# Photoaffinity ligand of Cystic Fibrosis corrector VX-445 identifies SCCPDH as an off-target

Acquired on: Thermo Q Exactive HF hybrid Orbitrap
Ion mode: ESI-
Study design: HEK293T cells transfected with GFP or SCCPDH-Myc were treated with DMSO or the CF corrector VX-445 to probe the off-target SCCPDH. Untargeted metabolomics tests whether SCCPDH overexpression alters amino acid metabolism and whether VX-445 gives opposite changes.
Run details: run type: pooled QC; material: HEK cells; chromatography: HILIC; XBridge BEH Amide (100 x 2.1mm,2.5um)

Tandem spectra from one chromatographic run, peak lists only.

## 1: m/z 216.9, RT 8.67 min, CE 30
79.0, 42;
97.0, 100;
131.0, 2;
198.9, 10;
199.9, 4;
216.9, 3;
217.0, 6

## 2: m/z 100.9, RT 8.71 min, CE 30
79.8, 12;
100.9, 100

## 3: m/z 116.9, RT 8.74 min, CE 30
63.8, 1;
81.5, 1;
97.7, 1;
99.9, 28;
116.9, 100

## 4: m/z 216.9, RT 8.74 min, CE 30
79.0, 43;
97.0, 100;
108.9, 3;
198.9, 9;
199.9, 7;
211.9, 4;
216.9, 4;
217.0, 9

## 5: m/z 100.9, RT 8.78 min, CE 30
84.9, 14;
89.2, 11;
89.6, 12;
100.9, 100

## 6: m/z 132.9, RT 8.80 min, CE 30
65.1, 5;
71.0, 19;
115.0, 19;
132.9, 100

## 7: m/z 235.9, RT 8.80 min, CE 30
53.0, 46;
61.9, 55;
76.9, 53;
102.9, 82;
103.9, 100;
105.8, 55;
146.9, 68

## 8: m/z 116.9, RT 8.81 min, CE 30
50.1, 1;
50.8, 1;
54.2, 1;
55.8, 1;
77.5, 1;
79.2, 1;
99.9, 23;
116.9, 100

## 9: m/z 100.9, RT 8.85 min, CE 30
74.2, 11;
83.4, 12;
100.9, 100

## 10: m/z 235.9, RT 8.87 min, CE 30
61.3, 32;
84.8, 40;
100.3, 32;
102.9, 43;
103.9, 100;
105.0, 32;
146.9, 70;
211.4, 42

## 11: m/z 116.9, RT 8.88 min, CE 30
72.0, 1;
90.1, 2;
94.1, 1;
94.5, 1;
99.9, 24;
105.2, 1;
116.9, 100

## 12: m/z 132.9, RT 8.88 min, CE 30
53.0, 4;
57.0, 4;
63.3, 5;
65.1, 4;
76.4, 5;
115.0, 21;
128.1, 5;
132.9, 100

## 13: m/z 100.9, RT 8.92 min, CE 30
57.7, 16;
59.0, 16;
65.0, 17;
73.5, 17;
74.8, 14;
100.9, 100

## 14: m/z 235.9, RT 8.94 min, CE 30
55.4, 36;
103.9, 100;
116.6, 44;
143.3, 41;
178.5, 42;
211.4, 92

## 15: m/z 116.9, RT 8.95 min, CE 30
63.2, 1;
83.3, 1;
93.5, 1;
99.1, 1;
99.9, 25;
116.9, 100

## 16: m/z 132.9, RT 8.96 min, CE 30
50.2, 4;
71.0, 14;
78.0, 5;
88.1, 4;
115.0, 17;
132.9, 100

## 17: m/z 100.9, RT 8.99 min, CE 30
74.3, 12;
100.9, 100

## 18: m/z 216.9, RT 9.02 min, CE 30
62.1, 3;
64.6, 3;
69.4, 3;
77.5, 3;
79.0, 44;
82.1, 3;
86.8, 3;
97.0, 100;
105.0, 3;
120.3, 3;
197.0, 4;
198.9, 11;
211.4, 7;
217.0, 13

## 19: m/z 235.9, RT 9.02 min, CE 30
54.7, 41;
55.2, 42;
76.8, 44;
78.3, 38;
80.6, 40;
82.3, 46;
87.8, 40;
87.9, 53;
103.9, 100;
227.8, 47

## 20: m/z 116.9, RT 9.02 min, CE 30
54.4, 1;
73.0, 1;
80.5, 1;
84.0, 1;
99.9, 29;
109.1, 1;
112.3, 1;
116.9, 100

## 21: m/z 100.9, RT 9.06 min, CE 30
50.3, 12;
90.6, 12;
100.9, 100

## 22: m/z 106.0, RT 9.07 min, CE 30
53.3, 15;
65.0, 79;
70.9, 18;
71.7, 17;
75.3, 21;
84.3, 20;
88.9, 17;
106.0, 100

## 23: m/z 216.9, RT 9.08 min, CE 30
54.5, 2;
55.1, 3;
59.8, 3;
68.0, 3;
79.0, 51;
97.0, 100;
134.7, 3;
198.9, 13;
217.0, 8

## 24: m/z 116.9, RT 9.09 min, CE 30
50.4, 1;
79.5, 1;
93.1, 1;
99.9, 23;
112.3, 1;
116.9, 100;
117.0, 1

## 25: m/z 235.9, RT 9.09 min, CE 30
55.9, 49;
60.5, 44;
89.9, 59;
90.2, 52;
102.9, 74;
103.9, 100;
106.9, 55;
118.4, 47;
146.9, 55;
147.3, 67

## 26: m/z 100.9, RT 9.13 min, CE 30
64.9, 15;
67.4, 13;
67.8, 14;
83.1, 14;
96.9, 14;
100.9, 100;
101.0, 17

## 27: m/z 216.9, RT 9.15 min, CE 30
57.6, 3;
71.2, 3;
79.0, 42;
97.0, 100;
100.4, 2;
127.3, 3;
131.4, 2;
198.9, 7;
199.9, 3;
211.9, 4;
214.5, 2;
217.0, 9

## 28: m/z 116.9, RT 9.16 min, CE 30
81.7, 1;
82.9, 1;
96.4, 1;
99.9, 26;
116.9, 100

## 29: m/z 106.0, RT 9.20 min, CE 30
62.2, 20;
65.0, 77;
66.0, 25;
97.6, 23;
106.0, 100

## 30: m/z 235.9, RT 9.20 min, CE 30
54.1, 85;
58.6, 84;
63.1, 94;
73.9, 100;
76.2, 98;
109.9, 87
